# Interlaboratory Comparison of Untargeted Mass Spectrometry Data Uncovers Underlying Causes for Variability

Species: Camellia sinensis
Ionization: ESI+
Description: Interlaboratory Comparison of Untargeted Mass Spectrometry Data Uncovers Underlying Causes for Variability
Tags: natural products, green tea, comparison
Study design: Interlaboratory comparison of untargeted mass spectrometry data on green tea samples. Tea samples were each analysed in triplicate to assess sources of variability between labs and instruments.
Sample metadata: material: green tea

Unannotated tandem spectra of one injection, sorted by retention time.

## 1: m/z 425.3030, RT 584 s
Intense: 385.178, 365.194 | Moderate: 386.183, 271.205 | Faint: 409.348, 387.179, 366.197, 343.130, 315.122, 301.139, 281.137, 272.212

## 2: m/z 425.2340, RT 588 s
Intense: 385.179, 365.193 | Moderate: 386.182, 383.238 | Faint: 387.176, 385.232, 384.243, 366.196, 343.130, 315.121, 301.140, 281.136, 219.174, 83.087

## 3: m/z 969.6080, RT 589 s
Intense: 802.538, 594.276, 593.271 | Moderate: 470.154, 399.213

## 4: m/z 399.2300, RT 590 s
Intense: 357.146, 311.295, 300.146, 299.162, 296.296, 283.263, 243.072, 199.074, 185.081, 156.139, 100.076, 57.070

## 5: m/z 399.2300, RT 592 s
Intense: 358.147, 357.147, 311.298, 296.296, 283.264, 243.070, 199.074, 185.082, 156.139, 83.087, 57.069 | Moderate: 359.216, 299.155, 297.301, 259.157, 244.084, 171.138, 129.020, 101.096

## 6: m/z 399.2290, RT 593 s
Intense: 358.152, 357.145, 311.293, 299.161, 296.295, 283.264, 199.073, 185.081, 156.138, 129.018 | Moderate: 359.222, 359.139, 300.148, 259.153, 243.074, 171.139, 157.014, 143.011, 139.004, 101.097, 83.086, 57.069

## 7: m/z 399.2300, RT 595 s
Intense: 358.153, 357.145, 311.295, 299.160, 296.295, 283.262, 199.074, 185.081, 156.138 | Moderate: 380.349, 359.221, 359.148, 297.302, 243.071, 225.091, 157.010, 129.017, 101.096, 100.076, 83.086, 57.070

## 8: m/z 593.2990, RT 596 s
Intense: 356.069, 355.071 | Moderate: 553.347, 533.244, 385.179, 357.069, 281.049, 266.999, 221.084

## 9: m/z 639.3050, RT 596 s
Intense: 553.275, 552.272 | Moderate: 607.251, 579.260, 283.262 | Faint: 623.519, 621.279, 608.266, 580.262, 554.281, 551.270, 551.246, 537.261, 492.336, 470.156, 312.299, 311.293, 284.267, 177.115, 133.085, 89.060

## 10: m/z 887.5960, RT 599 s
Intense: 610.274, 609.268 | Moderate: 608.260, 591.261 | Faint: 872.471, 871.470, 870.558, 870.469, 869.553, 869.479, 806.566, 804.556, 803.538, 802.531, 611.278, 607.254, 592.265, 549.241

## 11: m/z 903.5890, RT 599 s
Intense: 886.558, 661.305, 627.271, 606.285, 591.255, 576.268, 575.263 | Moderate: 887.545, 885.553, 869.544, 821.575, 662.305, 628.286, 626.273, 625.265, 607.283, 592.263, 520.248 | Faint: 888.572, 887.578, 822.591, 662.331, 593.279, 577.270, 567.259, 547.265

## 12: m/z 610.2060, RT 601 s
Intense: 356.071, 355.069 | Moderate: 357.068, 281.051, 221.084 | Faint: 577.124, 489.055, 416.040, 415.036, 400.983, 371.100, 358.070, 283.263, 282.052, 266.999, 223.085, 222.085, 147.067, 73.047

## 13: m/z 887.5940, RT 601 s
Intense: 610.273, 609.269 | Moderate: 608.262, 591.259 | Faint: 871.479, 870.554, 869.553, 869.468, 853.473, 806.565, 804.540, 803.541, 802.531, 611.281, 607.255, 593.270, 592.265, 549.246

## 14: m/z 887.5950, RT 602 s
Intense: 610.275, 609.270 | Moderate: 608.261, 591.261 | Faint: 871.472, 870.560, 869.554, 869.467, 853.472, 806.554, 805.555, 804.563, 804.523, 803.565, 803.525, 802.534, 773.406, 611.272, 592.266, 549.245

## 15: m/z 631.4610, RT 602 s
Intense: 617.410, 593.459, 591.473, 589.545, 165.107, 133.087, 123.943, 107.968

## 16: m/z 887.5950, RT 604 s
Intense: 610.272, 609.270 | Moderate: 608.262, 591.259 | Faint: 871.486, 869.566, 853.478, 806.566, 805.546, 803.545, 802.531, 625.440, 611.275, 607.257, 593.263, 592.259

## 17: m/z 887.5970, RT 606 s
Intense: 610.273, 609.270 | Moderate: 611.277, 608.262, 591.261 | Faint: 871.477, 870.562, 869.565, 853.471, 851.463, 806.563, 804.543, 803.560, 802.533, 643.456, 607.254, 593.270, 592.263

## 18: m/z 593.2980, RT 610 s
Intense: 533.258, 356.071, 355.070 | Moderate: 357.069, 281.052, 266.997, 221.083 | Faint: 553.419, 534.262, 415.037, 400.986, 385.176, 358.061, 283.049, 282.052, 222.086, 147.067, 89.059, 73.047

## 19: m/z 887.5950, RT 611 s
Intense: 610.272, 609.270 | Moderate: 608.260, 591.261 | Faint: 871.478, 870.564, 869.555, 869.476, 853.471, 804.551, 803.550, 802.535, 773.403, 733.396, 645.471, 627.454, 625.444, 611.278, 607.261, 593.264, 592.261, 579.281

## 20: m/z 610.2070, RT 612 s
Intense: 356.071, 355.070 | Moderate: 357.068, 281.051, 221.084 | Faint: 577.126, 489.053, 416.036, 415.037, 401.985, 400.984, 371.101, 358.070, 283.050, 282.053, 266.999, 223.081, 222.086, 147.066

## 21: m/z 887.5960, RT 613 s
Intense: 610.273, 609.269 | Moderate: 608.261, 591.261 | Faint: 872.485, 871.481, 870.561, 869.556, 869.480, 854.467, 853.472, 835.453, 804.550, 803.549, 802.530, 774.409, 773.426, 733.375, 645.475, 643.454, 627.455, 611.277, 593.270, 592.260, 549.245

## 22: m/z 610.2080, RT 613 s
Intense: 356.071, 355.070 | Moderate: 357.069, 281.051, 221.085 | Faint: 577.129, 489.056, 416.037, 415.038, 400.985, 371.103, 358.069, 283.049, 282.052, 266.999, 223.082, 222.086, 147.066

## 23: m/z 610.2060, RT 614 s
Intense: 356.070, 355.070 | Moderate: 357.067, 281.051, 221.085 | Faint: 577.125, 489.056, 416.035, 415.035, 400.985, 371.099, 358.068, 283.048, 282.051, 267.001, 223.083, 222.085, 147.065

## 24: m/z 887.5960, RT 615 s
Intense: 610.274, 609.270 | Moderate: 608.262, 591.259 | Faint: 872.491, 871.483, 869.555, 869.464, 854.491, 853.469, 803.552, 802.534, 773.408, 733.379, 645.467, 627.465, 611.275, 607.252, 592.261, 579.288

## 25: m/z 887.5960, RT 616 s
Intense: 610.272, 609.269 | Moderate: 608.260, 591.259 | Faint: 872.494, 871.487, 870.570, 869.554, 869.473, 854.461, 853.491, 853.456, 828.549, 803.548, 773.409, 733.376, 645.464, 627.452, 611.278, 592.264, 579.279

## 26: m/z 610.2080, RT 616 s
Intense: 356.071, 355.070 | Moderate: 357.068, 281.052, 221.085 | Faint: 577.128, 489.056, 417.033, 415.037, 400.986, 371.101, 358.069, 283.049, 282.051, 266.999, 223.082, 222.085, 147.066

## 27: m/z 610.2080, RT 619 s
Intense: 356.071, 355.071 | Moderate: 357.069, 281.051, 221.084 | Faint: 577.129, 489.057, 417.035, 416.036, 415.037, 400.984, 371.104, 358.069, 283.050, 282.052, 266.999, 223.082, 222.086, 147.066

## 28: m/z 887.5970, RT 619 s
Intense: 610.274, 609.270 | Moderate: 608.259, 591.261 | Faint: 871.478, 869.570, 854.472, 853.477, 803.535, 802.530, 773.416, 733.379, 645.472, 627.459, 611.276, 607.257, 592.263, 549.251

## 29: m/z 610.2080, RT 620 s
Intense: 356.071, 355.070 | Moderate: 357.068, 281.051, 221.084 | Faint: 577.125, 489.055, 416.038, 415.037, 400.985, 371.101, 358.067, 283.049, 282.052, 266.998, 223.082, 222.085, 147.066

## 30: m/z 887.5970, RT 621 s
Intense: 610.273, 609.271 | Moderate: 608.261, 591.260 | Faint: 872.487, 871.485, 870.554, 869.550, 853.472, 813.444, 804.562, 803.554, 802.528, 773.404, 733.378, 645.471, 627.457, 611.275, 607.252, 592.263

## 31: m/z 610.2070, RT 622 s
Intense: 356.070, 355.070 | Moderate: 357.069, 281.052, 221.084 | Faint: 577.125, 490.057, 489.056, 416.035, 415.037, 400.983, 371.101, 358.068, 283.048, 282.052, 266.998, 223.082, 222.086, 147.066

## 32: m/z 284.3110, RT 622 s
Intense: 268.985, 240.233

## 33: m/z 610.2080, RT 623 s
Intense: 356.071, 355.070 | Moderate: 357.068, 281.051, 221.084 | Faint: 577.124, 489.055, 417.036, 416.037, 415.037, 400.984, 371.101, 358.069, 283.048, 282.052, 266.999, 223.082, 222.086, 147.066

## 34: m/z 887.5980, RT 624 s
Intense: 610.273, 609.270 | Moderate: 611.274, 608.262, 591.261 | Faint: 871.482, 870.547, 869.553, 854.469, 853.471, 813.447, 804.559, 803.574, 802.534, 773.402, 645.461, 628.464, 627.456, 607.262, 592.262, 549.246

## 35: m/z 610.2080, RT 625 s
Intense: 356.071, 355.070 | Moderate: 357.068, 281.052, 221.085 | Faint: 577.127, 490.054, 489.054, 416.038, 415.036, 400.984, 371.100, 358.068, 283.049, 282.052, 266.999, 223.083, 222.086, 147.066

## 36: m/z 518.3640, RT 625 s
Intense: 518.844, 518.343 | Faint: 518.466, 518.408, 517.447, 517.371

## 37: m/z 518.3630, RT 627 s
Intense: 479.273

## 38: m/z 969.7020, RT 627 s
Intense: 969.669 | Faint: 969.762, 969.576

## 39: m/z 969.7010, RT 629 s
Intense: 884.622, 883.624

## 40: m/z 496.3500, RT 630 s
Intense: 371.160 | Moderate: 457.354, 457.325, 457.293, 457.217, 455.318, 455.279, 439.353, 421.343, 401.230, 372.164, 357.141, 241.106, 207.120, 129.057 | Faint: 459.220, 57.068
